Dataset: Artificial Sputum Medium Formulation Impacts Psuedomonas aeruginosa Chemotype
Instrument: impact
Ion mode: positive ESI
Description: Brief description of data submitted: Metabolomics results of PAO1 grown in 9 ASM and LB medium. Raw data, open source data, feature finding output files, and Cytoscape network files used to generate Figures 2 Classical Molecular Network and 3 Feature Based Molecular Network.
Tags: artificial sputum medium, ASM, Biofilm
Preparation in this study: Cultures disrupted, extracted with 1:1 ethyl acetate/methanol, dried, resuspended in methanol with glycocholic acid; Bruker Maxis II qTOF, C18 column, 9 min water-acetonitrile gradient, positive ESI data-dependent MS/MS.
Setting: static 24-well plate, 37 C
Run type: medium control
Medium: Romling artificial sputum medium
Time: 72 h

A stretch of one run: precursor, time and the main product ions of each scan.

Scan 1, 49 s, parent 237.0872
peak_mz: 98.9757, 118.0686, 132.0461, 136.0759, 146.0603, 147.0615, 148.0379, 150.0553, 174.0573, 176.9870
intensity: 100, 15, 13, 22, 38, 9, 9, 9, 34, 9

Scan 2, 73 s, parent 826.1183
peak_mz: 163.0612, 188.0697, 189.0739, 205.0975, 206.1001, 622.0286, 623.0306, 624.0302
intensity: 3, 26, 5, 34, 3, 100, 13, 2

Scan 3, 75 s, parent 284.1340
peak_mz: 118.0663, 132.0807, 144.0806, 146.0602, 146.0797, 147.0654, 159.0907, 170.0608, 188.0703, 189.0745
intensity: 7, 5, 16, 56, 7, 7, 11, 6, 100, 9

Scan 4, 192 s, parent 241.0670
peak_mz: 71.0502, 74.0240, 98.9762, 116.9875, 120.0126, 134.9588, 140.0024, 158.9666, 158.9961, 178.9958
intensity: 3, 3, 100, 11, 3, 2, 8, 2, 10, 3

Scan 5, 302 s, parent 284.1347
peak_mz: 128.0706, 146.0855, 156.0651, 170.0802, 175.0151, 184.1097, 212.1030, 240.2347, 248.1126, 268.0980
intensity: 16, 13, 10, 10, 8, 8, 10, 21, 9, 100

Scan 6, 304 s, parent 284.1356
peak_mz: 72.0474, 109.1220, 147.0785, 160.9939, 184.1154, 212.1066, 225.1495, 240.1040, 240.2309, 268.0963
intensity: 7, 10, 9, 8, 10, 8, 12, 9, 12, 100

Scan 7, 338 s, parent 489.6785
peak_mz: 175.1182, 268.0972, 305.0819, 314.0881, 319.0975, 328.1019, 333.1120, 334.1139, 342.1180, 489.6781
intensity: 7, 21, 11, 12, 23, 28, 100, 7, 54, 11

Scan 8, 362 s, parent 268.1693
peak_mz: 145.0535, 159.0679, 172.0763, 183.0679, 184.0741, 196.0751, 198.0904, 210.0916, 211.0982, 268.1700
intensity: 14, 91, 21, 42, 34, 21, 19, 71, 43, 100

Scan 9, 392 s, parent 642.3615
peak_mz: 140.0707, 152.0706, 188.0921, 206.1022, 339.2894, 340.2921, 540.3104, 558.3188, 559.3243, 606.3467
intensity: 12, 18, 42, 12, 100, 22, 23, 58, 16, 15

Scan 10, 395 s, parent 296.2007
peak_mz: 112.9906, 159.0678, 168.0818, 172.0756, 173.0834, 184.0756, 185.0827, 186.0868, 296.2014
intensity: 2, 27, 9, 15, 4, 90, 100, 15, 30

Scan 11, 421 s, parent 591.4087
peak_mz: 70.0677, 86.0997, 122.0822, 137.0611, 184.0737, 232.0631, 276.0674, 296.1341, 365.1284, 591.4083
intensity: 2, 1, 2, 2, 23, 1, 1, 2, 1, 100

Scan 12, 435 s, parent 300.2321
peak_mz: 136.9306, 154.9414, 159.0683, 160.0713, 172.0744, 184.0757, 185.0805, 192.9571, 298.2178, 300.2319
intensity: 15, 9, 20, 5, 10, 7, 6, 9, 8, 100

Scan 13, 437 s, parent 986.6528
peak_mz: 310.3109, 341.3047, 342.3085, 421.2713, 461.2679, 464.3143, 465.3198, 482.3240, 483.3285, 504.3062
intensity: 6, 81, 16, 7, 6, 21, 8, 100, 25, 20

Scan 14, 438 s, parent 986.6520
peak_mz: 184.0716, 341.3066, 342.3075, 461.2622, 464.3119, 482.3223, 483.3254, 504.3085, 524.3711, 546.3509
intensity: 30, 57, 29, 17, 39, 100, 17, 56, 17, 16

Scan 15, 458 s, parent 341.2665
peak_mz: 81.0685, 85.0323, 85.0657, 145.0722, 157.0454, 163.0858, 184.0761, 240.2296, 282.2801, 341.2661
intensity: 5, 7, 6, 7, 5, 8, 12, 6, 7, 100

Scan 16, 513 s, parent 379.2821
peak_mz: 70.0677, 125.0011, 159.0656, 172.0763, 173.0804, 228.1397, 265.2771, 277.1429, 282.1835, 379.2825
intensity: 21, 26, 25, 93, 23, 28, 19, 21, 21, 100

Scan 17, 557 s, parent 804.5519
peak_mz: 146.9821, 184.0727, 621.4861, 622.4913, 623.4980, 625.5178, 745.4772, 746.4811, 749.5085, 804.5497
intensity: 99, 100, 31, 17, 14, 29, 24, 12, 38, 54

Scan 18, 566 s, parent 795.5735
peak_mz: 146.9820, 184.0724, 599.5040, 611.5015, 625.5107, 653.5530, 739.4733, 749.5081, 782.5688, 783.5718
intensity: 68, 100, 10, 9, 8, 11, 11, 8, 21, 15

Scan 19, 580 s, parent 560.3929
peak_mz: 199.0955, 207.1344, 236.1260, 276.1246, 448.2684, 500.3707, 519.2598, 520.2666, 558.3803, 560.3918
intensity: 5, 5, 9, 4, 25, 11, 16, 5, 12, 100

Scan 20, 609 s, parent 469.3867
peak_mz: 83.0853, 86.1067, 138.0673, 197.0806, 211.0960, 215.0838, 240.2264, 261.1447, 305.1667, 469.3846
intensity: 2, 2, 3, 4, 2, 3, 2, 2, 2, 100

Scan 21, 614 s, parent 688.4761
peak_mz: 215.1273, 251.0939, 290.1365, 308.1501, 516.3276, 576.3562, 628.4528, 629.4613, 686.4548, 688.4755
intensity: 3, 6, 5, 8, 9, 4, 12, 4, 7, 100

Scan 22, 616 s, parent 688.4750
peak_mz: 244.1335, 251.0954, 262.1424, 308.1488, 516.3308, 576.3535, 577.3566, 628.4520, 686.4576, 688.4772
intensity: 4, 4, 3, 5, 4, 5, 4, 10, 15, 100

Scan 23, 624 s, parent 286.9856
peak_mz: 113.0611, 146.0613, 158.0590, 175.0630, 176.0690, 186.0555, 188.0735, 202.0900, 214.1613, 227.0912
intensity: 13, 23, 13, 100, 20, 45, 31, 16, 15, 15

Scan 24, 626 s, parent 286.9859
peak_mz: 83.0480, 147.0664, 175.0629, 176.0679, 179.1024, 186.0540, 187.1117, 188.0696, 200.0685, 202.0863
intensity: 18, 23, 98, 31, 19, 29, 19, 100, 26, 37

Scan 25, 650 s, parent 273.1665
peak_mz: 132.0882, 161.1111, 166.0583, 175.0651, 188.0690, 216.0962, 232.0605, 273.1674
intensity: 12, 10, 5, 5, 5, 5, 9, 100

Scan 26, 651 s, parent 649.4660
peak_mz: 213.0749, 264.2684, 525.8964, 526.8970, 527.9014, 543.9060, 544.9000, 589.4562, 647.4531, 649.4634
intensity: 25, 26, 59, 28, 10, 13, 10, 10, 70, 100

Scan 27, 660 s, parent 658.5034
peak_mz: 179.0691, 225.0795, 260.1654, 343.1712, 546.3799, 547.3770, 548.3869, 601.4294, 656.4905, 658.5022
intensity: 4, 4, 8, 3, 11, 8, 4, 3, 5, 100

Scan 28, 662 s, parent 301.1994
peak_mz: 139.0774, 159.1195, 240.2213, 301.1989
intensity: 6, 7, 6, 100

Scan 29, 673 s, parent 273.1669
peak_mz: 118.0975, 230.1426, 232.0615, 273.1667
intensity: 6, 5, 25, 100

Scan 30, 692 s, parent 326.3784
peak_mz: 186.2208, 326.3795
intensity: 66, 100

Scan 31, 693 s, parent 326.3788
peak_mz: 184.2072, 186.2225, 187.2237, 326.3755
intensity: 4, 30, 4, 100

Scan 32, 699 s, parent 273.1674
peak_mz: 232.0615, 256.2678, 273.1687
intensity: 19, 6, 100

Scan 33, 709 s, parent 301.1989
peak_mz: 157.0817, 240.2330, 255.1578, 285.2929, 299.3476, 301.1990
intensity: 10, 10, 7, 5, 5, 100

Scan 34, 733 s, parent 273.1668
peak_mz: 86.0645, 121.0827, 183.0744, 232.0602, 273.1674
intensity: 6, 12, 5, 14, 100

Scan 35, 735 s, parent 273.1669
peak_mz: 93.0729, 107.0743, 123.0811, 217.1058, 232.0608, 271.1943, 273.1664
intensity: 6, 6, 7, 6, 20, 6, 100

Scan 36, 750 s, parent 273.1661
peak_mz: 106.0876, 132.1403, 144.9935, 217.1034, 218.0414, 230.1466, 232.0599, 233.0622, 234.0610, 273.1671
intensity: 6, 6, 9, 6, 8, 6, 64, 12, 9, 100

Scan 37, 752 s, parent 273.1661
peak_mz: 128.1446, 132.9851, 144.9930, 171.0577, 186.2186, 214.0938, 230.1359, 232.0603, 233.0606, 273.1678
intensity: 5, 5, 7, 5, 5, 5, 8, 100, 10, 79

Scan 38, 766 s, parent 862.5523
peak_mz: 146.9813, 597.4839, 599.4987, 721.4749, 722.4802, 723.4927, 780.5492, 781.5520, 782.5636, 783.5686
intensity: 63, 25, 14, 29, 15, 24, 100, 53, 85, 32

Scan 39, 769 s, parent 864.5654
peak_mz: 146.9811, 597.4833, 599.4989, 721.4745, 723.4883, 780.5476, 781.5510, 782.5627, 783.5669, 784.5674
intensity: 50, 16, 16, 21, 24, 66, 36, 100, 43, 14

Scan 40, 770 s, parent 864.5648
peak_mz: 146.9819, 597.4861, 599.5007, 721.4751, 723.4916, 780.5480, 781.5524, 782.5646, 783.5693, 784.5763
intensity: 68, 15, 19, 22, 39, 69, 43, 100, 50, 19

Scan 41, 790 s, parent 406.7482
peak_mz: 86.0969, 125.0011, 152.9953, 163.0156, 184.0719, 184.9867, 185.0117, 335.1682, 336.1835, 337.1803
intensity: 41, 76, 29, 100, 56, 31, 38, 75, 35, 45

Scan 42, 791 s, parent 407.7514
peak_mz: 86.0981, 124.9991, 163.0166, 165.0210, 170.9969, 181.0283, 184.0745, 184.9855, 335.1700, 336.1798
intensity: 25, 49, 100, 24, 27, 43, 51, 25, 49, 30
